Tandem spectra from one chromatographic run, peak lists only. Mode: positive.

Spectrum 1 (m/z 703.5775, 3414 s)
184.0238 100
685.5987 21
364.2525 20
365.2698 18
340.2747 6
339.2622 5
605.4888 1
393.3086 1

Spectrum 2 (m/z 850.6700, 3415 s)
850.6738 100
184.0732 29
146.9818 1
484.3242 1
124.9998 1
791.5944 1
688.6188 1

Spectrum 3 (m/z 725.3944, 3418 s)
351.3354 100
364.2592 75
365.2719 56
708.4079 50
669.5645 43
707.5931 37
333.3319 27
666.5414 26
362.2721 21
361.2772 19
339.9867 17
681.6099 8
706.6332 7
627.6205 5

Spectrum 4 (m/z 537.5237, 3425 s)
281.2107 100
519.9969 90
225.1732 38
297.2703 26
263.2444 24
155.0981 24
504.1643 18
141.0788 16
239.1956 14
169.1502 14
127.0741 12
242.2497 10
282.1632 9
270.2573 8

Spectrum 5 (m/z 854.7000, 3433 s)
184.0248 100
713.6986 16
794.6355 15
795.6585 12
655.5831 7
184.9751 7
836.7090 5
837.6477 2
671.7274 2
767.5788 1
819.6985 1
811.6573 1
796.7961 1

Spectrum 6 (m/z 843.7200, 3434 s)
184.0265 100
825.7767 28
185.0400 21
824.7634 15
505.2472 6
186.0313 5
459.2697 4
826.5631 3
784.6148 3
658.6857 3
718.6898 2
783.6554 2
719.7969 1
339.9540 1

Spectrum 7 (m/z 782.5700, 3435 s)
723.5535 100
184.0178 54
599.5759 19
641.6475 16
392.3019 10
420.3187 9
739.5944 8
738.6078 5
764.6479 5
602.6209 4
391.3156 4
722.7534 4
509.5754 3
393.2705 3

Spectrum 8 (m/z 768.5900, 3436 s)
627.5714 100
184.0159 31
709.5548 14
628.3054 3
725.5555 2
341.3019 1
712.5927 1
495.4680 1
523.5396 1

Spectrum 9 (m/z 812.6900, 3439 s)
264.2682 100
184.0730 100
265.2715 89
266.2744 21
252.2681 19
253.2717 16
207.9979 8
282.2785 7
283.2824 7
185.0765 5
293.3030 4
121.1013 4
254.2747 4
120.9659 4

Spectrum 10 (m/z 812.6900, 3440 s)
632.6790 100
631.7010 100
649.6869 46
650.6615 42
630.6995 24
627.5870 15
633.6750 11
634.6877 10
648.6937 10
184.0114 6
619.6924 6
620.6790 5
264.2212 4
753.6124 4

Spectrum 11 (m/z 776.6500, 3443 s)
184.0351 100
392.3159 34
591.5912 14
385.2891 12
185.0415 8
390.2790 8
758.6004 7
577.6525 5
635.6747 5
387.2997 3
186.0415 2
652.6551 2
733.6548 2
538.5444 1

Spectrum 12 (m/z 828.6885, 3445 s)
687.6804 100
810.7527 28
184.0126 27
648.6803 4
688.5864 2
629.5809 2

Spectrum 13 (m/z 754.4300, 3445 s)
380.3654 100
737.4427 41
379.3675 36
362.3878 33
339.9999 18
392.2920 18
736.7717 15
361.3525 13
695.5793 9
613.6631 9
393.3165 8
340.9811 6
711.6046 5
363.2489 4

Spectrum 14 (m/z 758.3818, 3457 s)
184.0322 100
392.2952 86
420.3486 77
364.2430 37
740.6573 31
367.3340 24
339.2925 15
395.3922 14
698.5594 5
390.3308 4
617.6944 4
392.9505 4
421.0267 4
184.8498 3

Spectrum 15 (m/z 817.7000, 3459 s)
184.0172 100
184.9969 25
799.7737 25
798.7708 8
186.0094 7
632.6581 6
758.6603 3
757.5656 2
817.6959 2
693.7101 2

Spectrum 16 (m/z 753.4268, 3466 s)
379.3684 100
736.3629 37
361.3870 33
339.9871 19
265.2998 2
396.4698 1
734.6353 1

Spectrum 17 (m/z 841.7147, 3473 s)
184.0058 100
823.7909 33
656.6013 16
781.6708 15
782.6428 8
759.4335 4
780.8470 3
783.6439 3
184.8787 2
717.6390 2
655.5966 2
700.7765 2
794.5770 1
657.6562 1

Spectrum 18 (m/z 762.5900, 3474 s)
184.0328 100
185.0188 20
577.5659 14
186.0121 6
621.6558 4
506.5135 2
378.3389 1

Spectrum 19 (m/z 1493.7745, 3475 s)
734.6910 100
760.7361 94
732.7794 68
1435.3917 52
788.8052 43
733.8397 39
761.6698 38
774.7507 29
747.7767 26
748.7166 26
705.6483 24
759.7467 20
690.6952 18
762.7780 16

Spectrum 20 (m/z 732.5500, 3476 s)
184.0334 100
392.3020 46
591.5917 13
714.6133 12
341.2908 10
420.3463 10
364.2697 7
393.2892 4
369.3229 2
394.2894 2
313.3264 1
715.6929 1

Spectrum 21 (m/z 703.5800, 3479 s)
184.0224 100
364.2567 20
685.6121 20
365.2532 18
340.2807 6
339.2756 5
184.8604 3
605.6013 2
695.1201 1
686.5749 1

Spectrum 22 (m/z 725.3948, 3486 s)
364.2437 100
365.2453 82
351.3553 56
666.5278 48
707.5289 44
362.2666 33
708.3965 31
361.2398 23
333.3174 13
627.5940 11
339.9505 11
669.5798 10
682.5624 8
601.6469 6

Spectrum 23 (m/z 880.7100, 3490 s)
184.0341 100
739.7742 32
880.7220 16
863.6369 10
862.6818 9
579.6509 7
821.7504 6
793.5576 6
185.1164 4
621.6068 4
820.6819 4
798.7207 3
592.5659 3
607.6244 3

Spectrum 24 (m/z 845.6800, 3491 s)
184.0136 100
185.0033 12
660.6431 11
827.7426 6
786.6715 6
785.6523 6
506.3891 5
826.7804 3
507.3582 3
787.6360 3
803.4815 2
505.3436 2
186.0025 2
585.5717 2

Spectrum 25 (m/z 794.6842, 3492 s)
264.2682 100
184.0731 96
252.2682 11
282.2788 10
292.2995 7
616.6383 4
368.3883 3
632.6331 2
614.6224 2
124.9997 1
266.2841 1
653.5474 1
602.6221 1
185.0767 1

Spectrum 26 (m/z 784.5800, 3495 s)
184.0315 100
725.5717 36
392.3259 32
724.5840 31
390.3062 15
446.3704 13
766.6897 13
393.3501 12
643.6687 9
448.3956 8
420.3918 8
600.5687 6
601.5579 6
184.9904 5

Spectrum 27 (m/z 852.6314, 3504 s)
184.0731 100
425.3983 11
95.0855 6
124.9997 4
119.0854 4
91.0542 4
105.0697 3
109.1011 3
133.1011 3
486.3399 3
93.0698 2
203.1792 2
330.2788 2
97.1012 2

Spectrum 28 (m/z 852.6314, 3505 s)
711.6910 100
712.3982 4
184.0349 3
425.4398 2

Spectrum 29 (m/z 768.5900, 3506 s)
627.5679 100
184.0272 32
709.5718 15
628.4391 2
725.6730 2
495.4655 2
523.5023 2
341.2820 1
184.8751 1
585.5310 1

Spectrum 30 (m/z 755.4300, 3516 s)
379.3832 100
738.4852 97
381.3711 76
380.3533 64
737.5807 46
614.5635 40
696.4764 38
361.4386 37
695.5421 32
363.3358 31
393.3452 30
392.3303 30
362.4138 20
341.9737 19

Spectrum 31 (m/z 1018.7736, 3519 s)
1000.7331 100
882.6207 74
933.5648 51
676.7816 41
1001.8000 36
856.4999 35
920.1932 27
734.6069 26
719.1725 22
866.8475 22
838.8698 21
998.2378 19
1010.7193 18
709.5671 16

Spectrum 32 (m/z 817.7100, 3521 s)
184.0456 100
799.7735 21
185.0198 20
798.8270 9
186.0209 6
632.6153 3
758.7030 2
676.7009 1

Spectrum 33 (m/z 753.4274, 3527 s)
379.3959 100
361.3784 39
736.4803 29
392.3117 22
735.8403 17
339.9911 16
393.3298 14
362.2930 5
734.6010 3
364.2621 3
612.6298 3
390.3440 2
697.6817 2
709.5700 2

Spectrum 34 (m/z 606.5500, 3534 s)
588.6525 100
265.2213 79
266.2350 69
267.2217 34
340.3422 28
321.2453 20
284.2614 17
268.2300 16
247.1977 16
532.5696 12
531.6519 10
322.2692 10
589.5139 9
550.6746 7

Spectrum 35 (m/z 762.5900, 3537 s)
184.0287 100
185.0121 20
577.5582 14
186.0251 7
762.5915 3
621.6108 2
378.3354 1

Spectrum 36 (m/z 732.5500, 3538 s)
184.0117 100
591.5538 13
392.2650 13
714.5108 7
393.3655 6
420.3121 6
184.7844 3
364.2524 3
394.3837 3
341.2626 3
578.6821 1
313.2975 1
369.3801 1

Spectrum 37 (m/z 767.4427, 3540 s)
393.3876 100
184.0458 47
626.5833 41
375.3870 40
750.5036 26
707.5653 17
339.9613 15
749.8688 14
708.6352 12
625.6390 7
627.6379 6
723.5219 5
711.6797 5
748.8754 4

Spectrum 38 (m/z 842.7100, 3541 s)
184.0137 100
701.7007 94
782.7513 40
824.7462 25
657.6474 24
783.6758 20
505.1955 10
825.5529 8
184.9892 6
781.7134 6
823.8118 4
842.7002 4
459.3217 4
680.8345 4

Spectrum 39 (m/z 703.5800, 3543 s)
184.0105 100
685.6203 25
364.2650 19
365.2639 18
340.2711 7
497.3670 6
339.2919 5
686.5496 2
605.6210 1

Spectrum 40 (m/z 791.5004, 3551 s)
436.4845 100
651.6273 59
418.4668 51
184.0393 49
435.4739 41
607.6245 40
775.5223 26
417.4559 20
322.0123 17
774.6674 10
606.6089 9
733.5719 7
323.0301 6
605.6400 6

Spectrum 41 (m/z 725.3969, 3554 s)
364.2429 100
365.2558 83
666.5334 61
351.3326 61
707.6508 40
708.4317 35
362.2588 33
361.2698 26
333.3359 18
682.5975 12
627.5854 11
339.9732 11
669.5748 9
601.6406 9

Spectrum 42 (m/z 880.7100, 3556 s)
184.0272 100
739.7162 44
621.5577 18
863.6636 18
793.6110 15
821.6918 15
579.6031 13
607.6968 13
862.7343 9
287.0052 8
283.0439 7
592.5707 5
798.7653 5
822.5910 4

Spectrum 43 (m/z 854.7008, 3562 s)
713.7026 100
183.9989 43
794.6673 6
795.6421 5
655.6798 4
796.7127 4
712.6995 3
184.8537 2
711.6587 1
836.8792 1

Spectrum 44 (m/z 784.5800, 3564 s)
184.0087 100
725.5483 45
724.5715 13
392.2859 11
446.3453 8
390.3752 7
766.6920 7
601.5540 7
643.6017 6
599.5677 6
393.3187 5
185.0325 4
767.7168 3
600.6103 3

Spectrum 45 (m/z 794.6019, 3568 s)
184.0124 100
653.5915 88
735.5812 25
614.6904 20
523.4853 17
264.2790 9
549.5591 7
521.4508 7
777.5567 6
632.6833 6
776.6160 5
551.5918 4
616.7514 4
436.5126 4

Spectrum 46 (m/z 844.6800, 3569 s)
184.0255 100
682.7104 42
659.6580 26
826.7455 9
785.6332 7
825.8884 6
185.0018 6
703.6968 4
784.7418 4
827.6423 4
506.2949 4
505.2899 4
459.2808 3
729.5533 3

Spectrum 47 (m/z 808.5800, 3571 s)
184.0111 100
749.5580 87
628.6582 72
765.6405 72
537.5143 22
448.3636 22
646.6808 21
625.5646 17
667.6151 15
630.6746 13
790.5637 13
451.5018 12
292.2388 12
420.3093 12

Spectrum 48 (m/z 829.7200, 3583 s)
184.0284 100
688.6975 25
811.7803 17
184.8885 5
687.6833 3
573.3157 3
630.6201 3
812.4792 2
281.2292 1
575.4933 1
601.5051 1
571.5161 1
576.4252 1
770.6940 1

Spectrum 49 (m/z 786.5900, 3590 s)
392.2811 100
184.0342 69
395.3437 37
448.3423 35
768.6711 22
420.3322 12
474.3682 8
339.2725 6
364.2581 6
392.9178 4
645.6664 4
390.2740 3
367.3108 3
423.3752 3

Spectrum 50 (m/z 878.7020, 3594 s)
878.7042 100
184.0731 36
124.9997 1
819.6242 1

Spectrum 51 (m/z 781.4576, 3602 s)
407.3850 100
389.3943 42
656.6729 30
657.6633 18
764.4841 18
339.9560 15
763.8648 10
721.4858 9
392.2725 6
722.5598 6
640.5989 5
184.0003 5
420.3490 4
393.2646 4

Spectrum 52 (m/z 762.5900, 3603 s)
184.0197 100
577.5690 24
184.9801 21
186.0091 8
762.5965 5
621.6268 2
744.7572 2
378.2452 2

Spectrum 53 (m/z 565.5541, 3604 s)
309.2902 100
253.2427 46
297.2661 31
291.2977 31
169.1454 26
183.1400 21
281.2829 21
197.1640 19
155.1115 19
239.1858 17
547.5170 16
141.0541 15
127.0924 12
113.1159 8

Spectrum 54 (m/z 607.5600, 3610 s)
551.3427 100
267.2206 75
249.2082 14
495.2659 11
266.2698 8
265.2134 7
137.0311 7
239.1815 5
151.0979 5
589.5613 5
323.2452 4
268.2682 3
165.1056 3
325.3653 3

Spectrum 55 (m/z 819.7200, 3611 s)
184.0284 100
184.9861 25
801.7618 13
186.0111 7
463.2381 7
634.6433 6
695.6866 6
800.8037 6
673.7594 5
760.6883 3
802.6950 3
678.7374 2
759.6787 2
548.5816 2

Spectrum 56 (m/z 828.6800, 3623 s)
184.0060 100
687.6806 98
629.5875 41
666.7020 29
810.5908 10
643.6093 8
769.6295 6
628.6319 6
575.4606 3
184.8972 3
504.4048 3
811.5751 2
627.5528 2
588.4819 2

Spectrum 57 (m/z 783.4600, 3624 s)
407.4305 100
409.4512 85
408.4338 69
766.4553 55
389.4532 37
723.5546 34
391.4389 32
390.4332 28
724.6260 15
765.6005 15
339.9940 14
341.9973 14
184.0626 14
340.9927 8

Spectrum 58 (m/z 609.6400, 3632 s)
268.2997 100
269.3031 64
591.6258 63
340.3571 29
341.3602 26
286.3101 16
287.3134 9
590.6232 9
97.1012 5
111.1168 2
95.0854 2
109.1011 1

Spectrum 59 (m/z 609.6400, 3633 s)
591.6825 100
268.2657 28
590.7169 26
269.2744 16
286.2965 7
340.3541 4
287.2997 4
341.3691 3
592.7157 2
355.0788 1

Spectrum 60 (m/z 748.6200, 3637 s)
184.0510 100
364.2670 57
385.2748 22
607.6082 20
730.5786 12
185.0144 9
563.5637 7
705.5918 4
390.2913 3
606.6843 3
186.0260 3
605.6106 2
650.6249 2
731.8271 2

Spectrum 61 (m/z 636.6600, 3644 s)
267.2874 100
266.2843 99
618.6456 58
617.6417 44
369.3917 40
368.3882 24
268.2905 20
285.2980 17
284.2947 15
370.3949 15
636.6587 9
95.0855 4
286.3006 4
97.1011 4

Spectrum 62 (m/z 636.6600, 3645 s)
618.6923 100
617.7186 98
266.2692 29
267.2587 28
268.2707 7
369.4091 6
285.2866 6
284.2671 5
368.4031 4
619.7016 4
616.7077 2
370.4342 2
581.3657 2
286.2756 2

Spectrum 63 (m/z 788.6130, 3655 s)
184.0300 100
603.5928 33
647.6656 20
184.9953 5
770.6826 2
729.5656 2
524.4563 1
393.3060 1
504.3896 1

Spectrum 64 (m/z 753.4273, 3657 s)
392.2979 100
379.3815 98
393.3042 93
361.3161 55
735.6699 42
736.4459 31
362.2630 25
339.9893 18
364.2488 16
365.2678 14
612.6533 14
734.6447 10
709.5747 9
697.5677 8

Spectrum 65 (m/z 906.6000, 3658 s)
184.0095 100
765.8181 59
847.7146 18
888.7566 13
646.6570 12
770.7394 10
889.6625 8
429.1538 7
821.6653 7
594.5624 7
184.9311 5
311.3008 4
283.1255 4
819.6647 4

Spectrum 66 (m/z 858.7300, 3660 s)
696.7180 100
184.0053 97
185.0022 15
717.7141 5
673.5660 5
771.6121 3
282.9443 3
840.7879 3
185.9736 3
593.5892 3
799.5644 2
841.7561 2
858.7358 2
674.7172 1

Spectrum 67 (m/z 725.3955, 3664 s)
364.2590 100
351.3413 77
365.2460 74
666.5279 64
707.6339 47
708.4464 38
362.2727 35
361.2730 25
333.3315 18
627.6971 17
339.9567 13
682.5430 9
706.8097 8
601.6176 6

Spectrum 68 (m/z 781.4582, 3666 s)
407.4316 100
389.4255 45
764.4301 25
340.0498 14
763.3168 4
656.6706 2
722.5268 2
640.6783 2
721.6218 2
393.3690 2
657.7833 2
424.4821 1
293.3213 1
184.0458 1

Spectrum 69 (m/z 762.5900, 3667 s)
184.0221 100
577.5651 26
184.9958 23
621.6770 13
186.0176 8
762.5994 5
744.7490 2
378.2496 1
393.3445 1

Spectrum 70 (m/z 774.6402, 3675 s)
184.0263 100
633.6228 12
731.5658 12
390.2617 9
774.6425 7
184.8903 5
589.5527 4
756.6262 4
385.2595 2
510.3923 2
651.6249 2
732.5705 1
650.6725 1

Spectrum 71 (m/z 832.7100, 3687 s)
184.0147 100
691.7123 93
185.0239 18
690.7679 12
773.5652 7
689.7098 6
814.8244 4
745.6104 4
186.0185 3
706.5704 3
561.5829 2
647.6087 2
705.5746 2
813.8680 2

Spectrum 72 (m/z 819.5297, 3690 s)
463.4481 100
184.0137 61
445.4777 60
321.9452 13
185.0149 10
801.8740 9
802.5604 9
800.7512 7
634.6454 6
759.6394 5
464.0538 4
695.6797 4
678.6853 4
547.5733 3

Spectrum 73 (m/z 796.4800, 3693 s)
184.0426 100
422.4534 75
655.6243 36
404.4503 33
737.6102 32
421.4594 29
523.5287 27
779.5510 18
551.5591 14
339.9823 13
537.6210 11
778.7223 11
403.4104 11
736.6241 8

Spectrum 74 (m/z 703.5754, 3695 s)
184.0244 100
685.6434 23
364.2563 16
365.2784 13
340.2777 3
339.3664 3
605.6812 2
647.7169 2
686.6664 1
391.3301 1

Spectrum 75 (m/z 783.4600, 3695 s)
723.5333 100
724.5455 77
184.0147 38
599.5521 18
600.5485 13
407.4044 10
409.4450 6
766.4656 6
408.4545 5
389.4266 3
642.6234 3
184.9840 3
391.4349 3
765.7751 2

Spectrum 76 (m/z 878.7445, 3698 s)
184.0730 100
603.5342 39
111.0437 11
579.4625 10
265.2520 8
467.3355 8
129.0545 7
185.0805 6
95.0855 4
819.6148 4
695.6280 4
101.0593 4
109.1014 4
135.1173 3

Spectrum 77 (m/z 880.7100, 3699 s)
605.5680 100
604.5885 71
184.0300 68
581.5005 58
580.5157 51
739.6958 24
863.7519 23
579.5136 21
603.6172 20
821.6874 13
862.8777 6
793.5217 6
607.6520 4
820.7018 4

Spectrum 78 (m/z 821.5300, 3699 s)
465.4594 100
463.4379 95
184.0179 68
464.4308 56
447.4783 55
445.4798 54
550.5981 51
804.5875 50
446.5089 42
549.5287 37
803.8121 32
322.0769 18
762.6685 15
649.6239 14

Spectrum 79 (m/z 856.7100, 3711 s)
184.0273 100
601.4863 45
575.4712 34
715.7183 25
599.5411 21
281.1350 19
580.5815 10
769.5147 9
579.5801 9
581.5620 9
839.6346 6
838.8443 6
797.6858 6
578.6328 5

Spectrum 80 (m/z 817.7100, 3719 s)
184.0328 100
799.7672 14
632.6212 13
676.6991 6
185.0006 6
758.5724 4
759.6232 3
798.8651 2
505.3653 2
800.6749 2
185.9633 1
703.5801 1
801.5786 1
631.7211 1

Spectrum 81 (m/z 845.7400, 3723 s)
704.7421 100
184.0202 75
827.8067 24
185.0242 17
660.6671 15
826.9005 9
845.7340 9
507.2831 6
703.7109 6
705.5533 5
186.0167 4
459.3118 4
828.7117 3
585.6755 3

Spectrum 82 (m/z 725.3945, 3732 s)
364.2361 100
666.5106 87
365.2484 87
351.3126 79
707.6630 47
708.4305 41
362.2544 31
361.2232 25
333.3239 21
627.6375 20
339.9521 15
682.5101 13
706.6674 11
601.6135 9

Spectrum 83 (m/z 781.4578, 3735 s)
407.4255 100
389.4348 50
764.5333 22
721.5397 15
339.9830 14
763.8309 13
392.2433 10
722.5254 9
184.0323 9
420.3472 7
393.2716 6
640.5994 6
762.8040 5
656.7169 5

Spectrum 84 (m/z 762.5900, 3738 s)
184.0295 100
577.5706 26
185.0236 21
621.6425 11
186.0005 7
762.6007 5
495.4682 2
378.2504 2
744.6892 1
745.7361 1

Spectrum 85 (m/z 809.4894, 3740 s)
435.4684 100
417.4565 47
792.4178 18
340.0041 12
184.1156 6
749.5842 6
750.6229 3
537.5290 2
305.3555 1
791.1420 1
333.3306 1
319.3507 1

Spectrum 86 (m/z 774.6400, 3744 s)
184.0054 100
731.5483 15
633.6121 11
390.2480 10
756.6541 4
589.6307 4
385.3186 3
757.7019 3
185.0126 3
651.5862 2
732.5338 2
510.4094 2
186.0750 1

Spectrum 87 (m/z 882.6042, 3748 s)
184.0532 100
622.5337 79
741.7526 41
795.6877 39
847.6553 33
823.7927 29
600.6184 25
286.9706 24
599.5917 15
864.7377 12
865.7884 12
621.6328 11
797.6736 10
282.9755 10

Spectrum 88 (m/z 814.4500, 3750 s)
629.6234 100
184.0446 71
476.4478 71
392.3188 45
796.7474 30
423.4157 19
420.3864 19
797.7734 16
628.6224 15
364.2805 10
339.3452 10
795.8040 8
755.6041 8
207.9829 7

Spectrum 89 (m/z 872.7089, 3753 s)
184.0026 100
687.6854 10
855.7710 6
771.6193 4
854.7622 3
575.5485 3
608.5814 3
601.6418 3
813.7174 3
757.6646 3
590.5828 2
612.6566 2
184.8203 2
236.0208 2

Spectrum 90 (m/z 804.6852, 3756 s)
184.0172 100
605.6252 69
745.5864 12
619.7152 9
663.7569 9
786.5685 7
533.5002 7
787.6898 5
420.3203 4
547.6287 3
566.6342 3
621.5979 2
561.5703 2
447.4415 2

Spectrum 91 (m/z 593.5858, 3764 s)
585.1061 100
309.3259 85
281.2086 80
575.5588 69
337.2970 55
297.2787 33
319.3980 32
481.3867 30
211.2087 28
183.1322 27
141.0870 23
169.1246 22
239.2612 22
197.1639 22

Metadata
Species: Homo sapiens
Mass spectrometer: LTQ Orbitrap Velos
Preparation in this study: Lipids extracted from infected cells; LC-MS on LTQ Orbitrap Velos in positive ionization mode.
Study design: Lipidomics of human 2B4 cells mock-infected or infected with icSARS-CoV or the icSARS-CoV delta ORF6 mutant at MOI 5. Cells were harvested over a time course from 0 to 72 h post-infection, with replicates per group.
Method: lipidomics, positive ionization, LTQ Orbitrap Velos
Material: cells
Dose: MOI 5
Treatment: icSARS-CoV delta ORF6 mutant infection
Strain: 2B4
Time: 12 h post-infection
Project: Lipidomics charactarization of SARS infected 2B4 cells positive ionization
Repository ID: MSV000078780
